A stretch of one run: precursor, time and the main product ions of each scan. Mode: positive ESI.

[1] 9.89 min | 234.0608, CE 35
84.0839;8, 87.0847;8, 129.9617;4, 146.9704;4,
149.1808;8, 156.0452;3, 165.9166;5, 171.1150;5,
174.1258;4, 177.1826;5, 183.1163;4, 188.0242;43,
191.2280;5, 197.0793;8, 198.2282;18, 202.1939;4,
206.0570;17, 210.8530;3, 215.1692;25, 216.1501;100,
217.2575;17, 218.2312;4, 219.0791;4, 225.0029;9

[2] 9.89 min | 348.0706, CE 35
119.1243;5, 136.0839;100

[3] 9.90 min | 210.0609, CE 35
175.0804;6, 192.9725;100

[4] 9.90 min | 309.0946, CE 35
162.0228;25, 163.0948;24, 174.9513;6, 179.0699;85,
180.0811;100, 213.1155;7, 233.0750;6, 234.0435;26,
245.1709;8, 281.1790;7, 291.1005;12

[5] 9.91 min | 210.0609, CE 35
174.9952;6, 192.9033;100

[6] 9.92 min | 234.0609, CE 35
128.0260;4, 148.1155;3, 169.1828;3, 172.0194;6,
175.1891;4, 188.1504;37, 190.1041;5, 206.1686;14,
216.0981;100, 217.0348;21

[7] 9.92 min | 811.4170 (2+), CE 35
308.2975;3, 665.8137;4, 666.4346;15, 680.2462;52,
680.9589;13, 722.7112;12, 723.5206;6, 728.1064;6,
736.7897;100, 737.4881;35, 788.2883;17, 789.0645;11,
793.6364;11, 794.3769;6, 995.4372;5, 1065.5010;4,
1066.4972;5, 1164.4977;8, 1165.5205;23, 1166.5466;7,
1221.6709;5, 1222.5679;8, 1223.4237;4

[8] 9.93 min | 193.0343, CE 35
147.0794;13, 161.1846;4, 174.9793;100

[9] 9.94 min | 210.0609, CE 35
175.0391;6, 192.9083;100

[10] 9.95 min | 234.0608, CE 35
72.0222;5, 90.1149;4, 116.0077;4, 119.1600;11,
128.1028;4, 148.0386;13, 149.0548;6, 156.0620;4,
163.0669;4, 164.1956;4, 167.9135;4, 170.0841;11,
171.2020;4, 172.0022;3, 181.2138;6, 188.1749;34,
189.1586;4, 190.1108;16, 190.9785;8, 193.0999;5,
206.1006;15, 207.0955;7, 215.0913;11, 216.1275;100,
217.1946;32, 225.1083;11

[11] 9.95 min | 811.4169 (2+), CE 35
665.9285;5, 666.5811;10, 680.2664;55, 681.0423;11,
722.7863;12, 723.5541;4, 727.7721;4, 728.4920;4,
736.7206;100, 737.4503;27, 787.7371;4, 788.5073;22,
793.3383;7, 793.9615;6, 801.9481;7, 994.4068;3,
995.4770;4, 1065.4537;5, 1066.4539;7, 1164.5652;11,
1165.5321;16, 1166.5018;6, 1221.5070;4, 1222.5886;7

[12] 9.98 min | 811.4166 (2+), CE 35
666.1874;16, 666.9919;3, 680.2444;57, 680.9653;20,
722.7988;8, 723.5075;5, 728.0685;5, 736.7798;100,
737.5046;33, 788.3948;23, 789.1938;5, 793.3157;5,
794.1096;11, 802.1933;4, 1065.4747;3, 1066.5992;7,
1164.4230;7, 1165.4934;19, 1166.5867;6, 1221.4120;3,
1222.5010;8, 1359.7517;3

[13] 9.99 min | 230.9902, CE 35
129.9415;7, 139.0758;7, 142.1308;22, 143.1639;8,
170.9296;27, 173.0982;13, 173.8430;4, 177.1022;11,
186.9944;15, 195.2330;10, 203.0475;43, 212.2088;28,
213.1599;100, 221.9889;41

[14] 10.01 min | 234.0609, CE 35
149.1234;7, 156.0615;9, 170.1912;5, 174.2234;12,
180.0525;10, 188.0893;12, 190.1535;3, 192.8593;20,
202.0447;7, 206.1914;16, 216.0690;100, 225.1895;6

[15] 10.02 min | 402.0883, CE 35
149.1777;34, 187.1137;33, 188.0867;19, 189.2032;18,
195.0328;24, 224.2142;43, 240.1953;88, 289.3527;77,
312.3352;100, 326.6807;23, 365.3575;7, 385.9103;15,
388.6720;57

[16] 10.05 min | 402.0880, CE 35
161.0681;20, 240.1448;33, 241.1519;89, 279.2812;40,
285.2012;27, 312.3099;54, 338.3112;23, 384.0495;27,
387.2052;46, 393.8025;100

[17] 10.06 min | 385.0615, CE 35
129.1477;13, 139.1545;8, 147.0635;12, 157.0208;6,
175.1027;38, 192.9808;100, 313.1416;3, 367.2156;11

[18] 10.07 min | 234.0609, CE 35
97.1222;17, 122.0821;3, 136.1590;9, 150.1927;8,
151.1147;4, 152.0506;5, 174.1534;7, 181.1800;11,
187.1928;9, 188.0695;23, 189.0832;5, 190.0532;22,
192.0813;22, 202.2169;15, 203.2601;8, 206.1561;22,
215.2297;15, 216.2569;100, 217.1625;8

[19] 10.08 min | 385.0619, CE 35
129.0990;12, 139.1174;14, 147.0638;7, 157.0049;6,
175.0093;58, 192.9261;100, 313.3018;4, 339.3686;3,
341.1334;5, 367.1483;4

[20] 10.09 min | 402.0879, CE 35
195.1376;84, 201.0774;22, 228.2176;100, 282.1300;15,
310.3625;26, 339.6661;13, 383.9426;28, 387.2699;58

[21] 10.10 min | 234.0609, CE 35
83.9754;8, 100.0734;5, 108.9104;6, 116.1073;19,
128.1120;13, 139.0092;4, 143.8179;12, 145.0316;11,
150.1206;5, 176.2248;10, 188.1539;11, 190.0933;18,
197.8730;20, 206.2348;33, 210.9124;5, 215.0000;15,
216.1515;100, 216.9361;13

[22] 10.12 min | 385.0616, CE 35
129.0192;15, 138.9867;10, 146.9946;7, 156.9543;8,
174.9998;46, 192.9507;100, 349.0875;4, 367.2425;11

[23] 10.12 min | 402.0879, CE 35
173.9716;39, 240.1557;100, 289.2739;64, 370.1867;86

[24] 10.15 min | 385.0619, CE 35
129.1057;14, 138.9775;7, 147.0707;6, 157.0373;6,
175.0439;58, 193.0310;100, 366.9777;4

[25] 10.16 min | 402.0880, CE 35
194.9273;17, 310.1005;19, 353.9989;28, 371.1835;100,
384.4235;95

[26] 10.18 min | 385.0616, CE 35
129.1076;20, 138.9293;8, 147.1441;12, 157.1053;9,
174.9424;61, 193.0449;100, 367.2874;5

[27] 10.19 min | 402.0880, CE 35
174.1986;15, 185.1271;32, 195.0373;31, 240.1468;100,
345.0423;49, 372.2063;29, 384.2740;49, 385.9904;64

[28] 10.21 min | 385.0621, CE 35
129.1042;13, 139.1844;5, 157.1088;5, 165.2142;4,
175.0676;60, 192.8831;100, 215.0585;4, 310.3539;4,
313.0760;4, 315.9249;5, 316.9003;4, 340.9566;4,
366.9894;22

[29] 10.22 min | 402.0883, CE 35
205.2149;16, 240.0879;45, 241.0943;5, 339.8734;12,
366.3571;32, 372.0489;32, 383.9290;100, 386.0607;29

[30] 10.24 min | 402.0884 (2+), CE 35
154.1544;37, 163.3706;22, 174.1802;26, 194.9961;9,
222.5583;86, 240.0339;15, 240.7683;60, 248.4006;80,
273.0596;19, 312.4881;11, 330.2983;31, 365.3806;21,
372.3737;35, 383.4163;8, 392.9929;100

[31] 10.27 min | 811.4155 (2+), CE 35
666.2044;11, 666.8790;6, 680.2531;53, 681.0238;16,
722.8106;11, 723.5500;6, 728.0081;5, 736.7845;100,
737.4607;31, 788.5352;25, 793.7343;12, 801.9742;3,
994.4753;3, 995.5024;4, 1065.4916;6, 1066.4833;8,
1164.4337;7, 1165.4985;21, 1166.5753;7, 1221.5383;5,
1222.5325;8

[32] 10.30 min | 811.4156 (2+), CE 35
666.7379;12, 680.1972;49, 680.9620;19, 722.9341;15,
728.1241;5, 736.7802;100, 737.4736;32, 788.3560;18,
789.0866;8, 793.2446;5, 793.8604;7, 802.3058;3,
995.4672;5, 1065.4307;4, 1066.5129;8, 1164.5831;9,
1165.4789;17, 1166.4396;6, 1221.6545;5, 1222.5186;6,
1223.6858;4

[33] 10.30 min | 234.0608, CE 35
107.0034;5, 118.9870;3, 128.0459;7, 133.8379;5,
135.0755;13, 144.9679;5, 149.0742;14, 151.0306;17,
160.0190;4, 163.1880;5, 164.1463;12, 169.1121;7,
171.9531;7, 173.2169;8, 188.0946;34, 189.9944;58,
191.1350;11, 192.9612;28, 202.0495;7, 205.9903;35,
211.0171;5, 216.1341;100, 217.0884;20, 225.2088;12

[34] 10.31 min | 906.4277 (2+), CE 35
846.6924;100

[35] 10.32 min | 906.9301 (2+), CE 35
429.0213;30, 697.1613;25, 871.3854;73, 879.3446;100

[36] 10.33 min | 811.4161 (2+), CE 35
666.5047;9, 680.4061;49, 722.9590;13, 728.5082;4,
736.9480;100, 788.5021;18, 793.6457;8, 1065.3933;3,
1066.4330;6, 1164.5649;6, 1165.4956;15, 1166.4874;4,
1222.4896;7

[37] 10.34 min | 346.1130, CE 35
137.1695;34, 154.1545;100, 184.1157;39, 214.2173;6,
271.0617;4, 328.1931;6

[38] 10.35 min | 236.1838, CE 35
86.1154;100, 87.1086;58, 166.1735;29

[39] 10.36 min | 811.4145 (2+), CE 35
308.1707;3, 666.1436;15, 666.9742;6, 680.2297;58,
680.9824;13, 722.8024;11, 723.5727;7, 728.1332;6,
736.7819;100, 737.5000;45, 788.4753;20, 789.5062;3,
793.7529;11, 794.4293;5, 802.0915;6, 995.4710;4,
1065.5161;6, 1066.4500;8, 1164.6449;12, 1165.5635;21,
1166.5551;7, 1222.4993;9, 1223.5549;3

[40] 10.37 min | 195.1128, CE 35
138.1128;100, 177.0871;4

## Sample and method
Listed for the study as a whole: Solanum lycopersicum, Solanum peruvianum, Solanum pennellii, Solanum galapagense
Acquired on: LTQ-FT (Thermo Fisher Scientific)
Run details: cultivar: LA3858; organism: Solanum peruvianum; tissue: fruit
Dataset: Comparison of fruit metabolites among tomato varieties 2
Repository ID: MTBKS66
